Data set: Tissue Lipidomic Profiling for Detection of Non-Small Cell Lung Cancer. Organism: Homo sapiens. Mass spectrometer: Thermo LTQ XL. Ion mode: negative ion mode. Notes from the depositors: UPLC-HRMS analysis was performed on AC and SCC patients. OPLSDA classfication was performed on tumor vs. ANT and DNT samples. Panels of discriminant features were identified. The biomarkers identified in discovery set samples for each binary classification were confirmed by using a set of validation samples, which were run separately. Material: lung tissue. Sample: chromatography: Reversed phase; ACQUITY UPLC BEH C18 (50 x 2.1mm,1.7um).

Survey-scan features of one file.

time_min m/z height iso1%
7.39 878.592 8.7e5 60
7.39 372.140 1.1e5 -
7.39 860.570 7.3e4 -
7.39 224.057 5.2e4 -
7.41 842.590 1.1e5 -
7.41 278.057 6.2e4 -
7.43 987.624 2.1e5 47
7.43 824.582 1.0e5 -
7.43 646.482 7.0e4 -
7.43 1025.641 5.9e4 -
7.43 1020.630 5.6e4 -
7.45 371.137 6.9e5 -
7.45 1064.628 4.9e5 64
7.45 1133.693 4.1e5 73
7.45 824.543 2.2e5 -
7.45 1082.685 1.8e5 -
7.45 377.086 1.4e5 -
7.45 864.613 1.1e5 70
7.45 1151.704 1.1e5 -
7.45 339.200 8.8e4 -
7.45 150.030 7.2e4 -
7.45 255.233 6.8e4 -
7.45 175.025 6.7e4 -
7.45 1002.637 6.5e4 -
7.45 130.050 6.1e4 -
7.45 118.028 5.8e4 -
7.47 957.617 7.8e5 37
7.47 1037.635 3.5e5 72
7.47 781.550 1.6e5 46
7.47 1023.629 1.4e5 -
7.47 1056.665 8.4e4 97
7.47 731.523 7.4e4 -
7.47 1033.641 6.5e4 -
7.47 854.551 6.1e4 -
7.49 911.565 2.9e5 68
7.49 404.105 2.2e5 -
7.49 360.715 1.0e5 -
7.49 785.515 9.3e4 -
7.49 265.148 8.6e4 -
7.49 1063.653 6.8e4 -
7.49 836.503 6.6e4 -
7.49 1113.688 6.6e4 -
7.49 847.536 6.3e4 -
7.49 149.993 6.3e4 -
7.51 823.534 2.0e5 -
7.51 455.102 1.2e5 -
7.51 1152.706 1.0e5 -
7.51 269.212 6.9e4 -
7.51 180.881 6.1e4 -
7.51 295.084 6.0e4 -
7.51 469.021 5.8e4 -
7.53 790.505 2.8e5 64
7.53 1051.654 2.5e5 74
7.53 370.140 1.7e5 -
7.53 1066.636 1.4e5 -
7.53 180.630 1.3e5 -
7.53 165.905 1.0e5 -
7.53 1039.643 9.5e4 -
7.53 1101.688 9.0e4 -
7.53 325.184 7.9e4 -
7.53 898.572 6.7e4 -
7.53 131.070 5.3e4 -
7.55 968.614 4.1e5 -
7.55 325.078 3.4e5 -
7.55 255.844 1.1e5 -
7.55 851.559 8.4e4 -
7.55 970.625 8.0e4 -
7.55 1027.652 7.8e4 -
7.55 379.083 7.3e4 -
7.55 134.893 6.2e4 -
7.56 1110.688 1.0e5 -
7.56 367.264 9.0e4 -
7.56 303.233 8.1e4 -
7.56 308.984 7.6e4 -
7.58 316.739 2.6e5 -
7.58 233.154 6.5e4 -
7.58 1012.641 6.3e4 -
7.58 134.046 5.8e4 -
7.58 762.534 5.4e4 -
7.60 814.596 6.1e5 55
7.60 768.546 2.1e5 -
7.60 702.509 2.1e5 47
7.60 674.504 1.6e5 -
7.60 1090.645 1.3e5 54
7.60 215.837 1.1e5 -
7.60 111.019 9.2e4 -
7.60 816.516 8.2e4 -
7.60 289.073 8.0e4 -
7.60 382.088 7.8e4 -
7.60 228.798 7.4e4 -
7.60 294.179 6.3e4 -
7.60 187.133 5.2e4 -
7.62 752.523 6.6e5 44
7.62 224.803 3.3e5 -
7.62 226.801 2.8e5 -
7.62 749.585 1.9e5 -
7.62 163.907 1.4e5 -
7.62 763.598 8.7e4 -
7.62 174.066 6.6e4 -
7.62 159.055 5.2e4 -
7.64 849.550 4.0e5 56
7.64 877.609 7.6e4 -
7.64 301.085 6.4e4 -
7.66 1083.682 2.3e5 72
7.66 665.421 1.3e5 -
7.66 189.030 9.0e4 -
7.66 821.557 6.1e4 -
7.66 183.075 5.2e4 -
7.68 184.062 7.9e4 -
7.68 213.041 6.0e4 -
7.68 185.035 5.9e4 -
7.68 162.981 5.8e4 -
7.70 171.066 1.6e5 -
7.70 139.014 6.3e4 -
7.70 145.629 5.6e4 -
7.72 536.504 5.8e5 37
7.72 211.026 9.4e4 -
7.72 191.035 8.3e4 -
7.72 218.046 6.9e4 -
7.72 173.035 6.7e4 -
7.72 158.071 5.7e4 -
7.74 130.050 7.2e4 -
7.74 192.030 5.7e4 -
7.76 575.482 4.9e5 -
7.76 1085.690 1.3e5 -
7.76 199.062 9.0e4 -
7.76 145.003 7.8e4 -
7.76 1120.679 6.9e4 -
7.76 198.030 6.6e4 -
7.76 110.023 6.3e4 -
7.78 744.519 6.6e5 40
7.78 768.532 3.1e5 -
7.78 847.552 3.0e5 -
7.78 664.418 3.0e5 -
7.78 899.567 2.2e5 53
7.78 622.525 1.6e5 -
7.78 117.019 1.0e5 -
7.78 170.046 9.1e4 -
7.78 211.062 7.2e4 -
7.78 175.061 5.8e4 -
7.80 194.642 1.6e5 -
7.80 1058.683 1.0e5 -
7.80 820.586 9.9e4 -
7.80 219.046 9.8e4 -
7.80 205.035 9.4e4 -
7.80 194.893 8.7e4 -
7.80 156.030 8.2e4 -
7.80 996.608 7.6e4 -
7.80 180.030 5.8e4 -
7.81 795.550 2.5e5 -
7.81 110.960 1.2e5 -
7.81 875.593 9.9e4 -
7.81 823.592 8.4e4 -
7.81 110.958 8.0e4 -
7.81 1032.668 7.4e4 -
7.81 212.046 7.3e4 -
7.81 1009.642 5.2e4 -
7.83 718.539 7.4e5 39
7.83 133.013 6.4e5 -
7.83 837.548 5.8e5 -
7.83 770.533 2.4e5 51
7.83 801.566 1.9e5 -
7.83 735.519 1.8e5 -
7.83 978.617 1.7e5 -
7.83 576.485 1.1e5 -
7.83 779.503 9.6e4 -
7.83 1023.633 8.8e4 -
7.83 842.556 8.4e4 -
7.83 210.030 7.7e4 -
7.83 147.055 5.9e4 -
7.85 846.548 5.6e5 -
7.85 141.019 4.6e5 -
7.85 1028.635 4.1e5 76
7.85 1024.640 2.1e5 76
7.85 769.536 1.6e5 -
7.85 1039.648 1.2e5 -
7.85 147.029 1.1e5 -
7.85 115.002 1.1e5 -
7.85 195.030 1.0e5 -
7.85 871.574 1.0e5 -
7.85 136.862 9.5e4 -
7.85 1045.643 7.2e4 -
7.85 143.070 7.2e4 -
7.85 111.072 7.1e4 -
7.87 822.588 1.5e5 -
7.87 960.609 1.3e5 -
7.87 152.034 1.2e5 -
7.87 1036.652 1.1e5 -
7.87 848.556 1.0e5 -
7.87 265.148 1.0e5 -
7.87 217.015 9.3e4 -
7.87 236.057 8.7e4 -
7.87 220.062 6.7e4 -
7.87 111.070 6.6e4 -
7.87 144.065 6.0e4 -
7.87 1010.625 5.2e4 -
7.89 1013.640 3.4e5 55
7.89 621.522 2.7e5 -
7.89 800.548 1.9e5 -
7.89 1021.642 1.8e5 -
7.89 771.517 1.4e5 -
7.89 715.577 1.3e5 -
7.89 1027.653 1.2e5 -
7.89 176.046 1.0e5 -
7.89 164.045 8.2e4 -
7.89 188.009 6.8e4 -
7.89 635.526 6.7e4 -
7.89 179.035 6.5e4 -
7.91 789.556 5.6e5 -
7.91 1042.651 9.7e4 -
7.91 194.035 8.7e4 -
7.91 255.233 8.7e4 -
7.91 813.512 8.6e4 -
7.91 674.506 7.9e4 -
7.91 675.498 6.4e4 -
7.93 739.540 4.7e5 -
7.93 744.556 3.8e5 34
7.93 625.517 1.4e5 -
7.93 757.540 1.2e5 65
7.93 874.573 1.0e5 -
7.93 205.051 9.7e4 -
7.93 208.026 9.3e4 -
7.93 186.113 7.7e4 -
7.93 144.044 6.7e4 -
7.95 676.514 9.2e5 43
7.95 880.595 8.2e5 47
7.95 761.534 6.3e5 39
7.95 1006.630 5.3e5 -
7.95 872.565 2.9e5 -
7.95 1012.641 2.9e5 -
7.95 796.551 1.7e5 -
7.95 794.545 1.7e5 -
7.95 200.046 1.1e5 -
7.95 813.584 9.6e4 -
7.95 805.502 9.1e4 -
7.95 183.075 5.9e4 -
7.95 979.612 5.7e4 -
7.97 608.526 7.4e5 40
7.97 728.524 4.1e5 53
7.97 774.945 9.3e4 90
7.99 598.497 1.4e5 -
7.99 821.566 1.2e5 -
7.99 875.566 1.1e5 -
7.99 165.019 1.0e5 -
7.99 1121.691 9.8e4 -
7.99 206.046 9.0e4 -
7.99 865.578 8.3e4 -
7.99 185.035 7.7e4 -
7.99 236.028 6.7e4 -
8.01 235.062 2.7e5 -
8.01 804.498 2.0e5 -
8.01 808.590 1.5e5 -
8.01 873.568 1.4e5 -
8.01 201.041 1.1e5 -
8.01 132.029 7.6e4 -
8.01 303.233 5.7e4 -
8.03 1007.633 3.4e5 67
8.03 1004.637 1.9e5 71
8.03 944.616 1.4e5 61
8.03 882.606 1.2e5 -
8.03 848.603 1.0e5 -
8.03 1031.639 8.8e4 -
8.03 218.046 7.3e4 -
8.03 1047.656 5.6e4 -
8.04 801.613 4.4e5 49
8.04 864.577 1.4e5 -
8.04 922.583 1.0e5 -
8.04 325.184 8.9e4 -
8.04 201.146 7.9e4 -
8.04 193.051 7.3e4 -
8.04 168.056 6.9e4 -
8.04 149.993 6.7e4 -
8.04 229.025 6.4e4 -
8.04 125.023 5.2e4 -
8.06 194.046 1.9e5 -
8.06 634.522 6.7e4 -
8.08 827.629 3.5e5 44
8.08 189.041 9.8e4 -
8.08 977.635 6.4e4 -
8.10 928.592 1.1e5 68
8.10 1056.667 1.1e5 71
8.10 117.019 9.9e4 -
8.10 234.066 8.2e4 -
8.10 175.025 7.2e4 -
8.10 130.050 6.3e4 -
8.12 206.046 7.5e4 -
8.12 162.981 7.5e4 -
8.12 844.564 6.8e4 -
8.12 187.041 5.9e4 -
8.14 199.025 6.9e4 -
8.14 196.910 6.3e4 -
8.14 210.041 5.9e4 -
8.16 1040.674 2.7e5 82
8.16 903.624 1.4e5 -
8.18 141.019 4.4e5 -
8.18 786.565 9.5e4 -
8.18 248.029 9.4e4 -
8.18 248.960 8.3e4 -
8.18 124.003 6.3e4 -
8.18 894.588 5.6e4 -
8.20 812.581 1.8e5 -
8.20 173.046 1.7e5 -
8.20 289.055 1.1e5 -
8.20 262.073 6.9e4 -
8.20 175.061 6.1e4 -
8.20 211.026 6.1e4 -
8.22 275.040 1.0e5 -
8.22 208.062 8.0e4 -
8.22 273.061 6.3e4 -
8.24 853.645 3.5e5 -
8.24 838.598 2.8e5 54
8.24 1047.658 7.0e4 -
8.26 239.028 2.8e5 -
8.26 1021.641 2.7e5 -
8.26 701.522 1.1e5 -
8.26 748.568 9.5e4 -
8.26 1066.690 5.2e4 -
8.28 986.647 9.3e4 -
8.28 187.062 8.7e4 -
8.28 1023.646 6.7e4 -
8.28 850.559 6.0e4 -
8.28 221.024 5.6e4 -
8.28 149.023 5.4e4 -
8.30 581.527 8.4e5 26
8.30 971.626 2.3e5 -
8.30 1035.656 1.4e5 -
8.30 134.046 5.7e4 -
8.30 136.039 5.6e4 -
8.31 225.012 2.7e5 -
8.31 771.575 7.4e4 -
8.31 571.497 6.5e4 -
8.33 857.607 4.3e5 -
8.33 148.014 6.3e4 -
8.33 168.066 6.1e4 -
8.33 145.086 5.4e4 -
8.33 348.958 5.4e4 -
8.35 906.608 2.8e5 58
8.35 167.035 2.0e5 -
8.35 820.563 1.3e5 -
8.35 278.039 8.2e4 -
8.35 163.050 7.7e4 -
8.35 186.066 7.1e4 -
8.35 224.057 6.5e4 -
8.35 817.579 6.2e4 -
8.35 297.244 5.9e4 -
8.37 770.570 1.8e5 -
8.37 198.030 7.3e4 -
8.37 210.030 7.2e4 -
8.37 110.023 5.4e4 -
8.39 898.578 1.9e5 67
8.39 847.584 7.5e4 -
8.41 193.097 7.1e4 -
8.43 690.509 4.8e5 44
8.43 131.035 2.1e5 -
8.43 266.088 6.9e4 -
8.43 158.071 6.5e4 -
8.45 664.514 1.0e5 -
8.45 236.029 5.6e4 -
8.47 231.931 6.3e5 -
8.47 132.867 4.5e5 -
8.47 134.864 3.0e5 -
8.47 918.608 1.3e5 -
8.47 136.862 1.2e5 -
8.47 754.540 1.0e5 -
8.47 117.019 9.3e4 -
8.47 208.062 7.4e4 -
8.47 1024.641 6.8e4 -
8.47 233.047 6.1e4 -
8.47 255.233 5.4e4 -
8.49 686.514 1.5e5 -
8.49 598.517 1.3e5 -
8.49 198.066 9.5e4 -
8.49 763.545 9.0e4 -
8.49 773.597 8.2e4 -
8.49 878.592 6.1e4 -
8.51 574.498 1.7e5 41
8.51 210.078 5.5e4 -
8.53 854.646 1.3e5 -
8.53 919.612 7.0e4 -
8.53 1066.642 6.4e4 -
8.53 179.035 5.9e4 -
8.55 752.552 1.0e5 -
8.55 232.988 7.4e4 -
8.55 346.177 7.3e4 -
8.55 104.024 5.8e4 -
8.55 139.014 5.6e4 -
8.57 601.517 3.2e5 -
8.57 898.607 1.6e5 -
8.57 191.045 7.0e4 -
8.58 962.625 2.7e5 60
8.58 117.019 1.1e5 -
8.58 950.622 9.1e4 -
8.58 144.065 7.6e4 -
8.58 1058.640 6.5e4 -
8.58 192.031 5.7e4 -
8.58 789.586 5.2e4 -
8.60 1012.639 2.9e5 -
8.60 772.595 1.4e5 -
8.60 1108.654 1.4e5 66
8.62 455.102 1.3e5 -
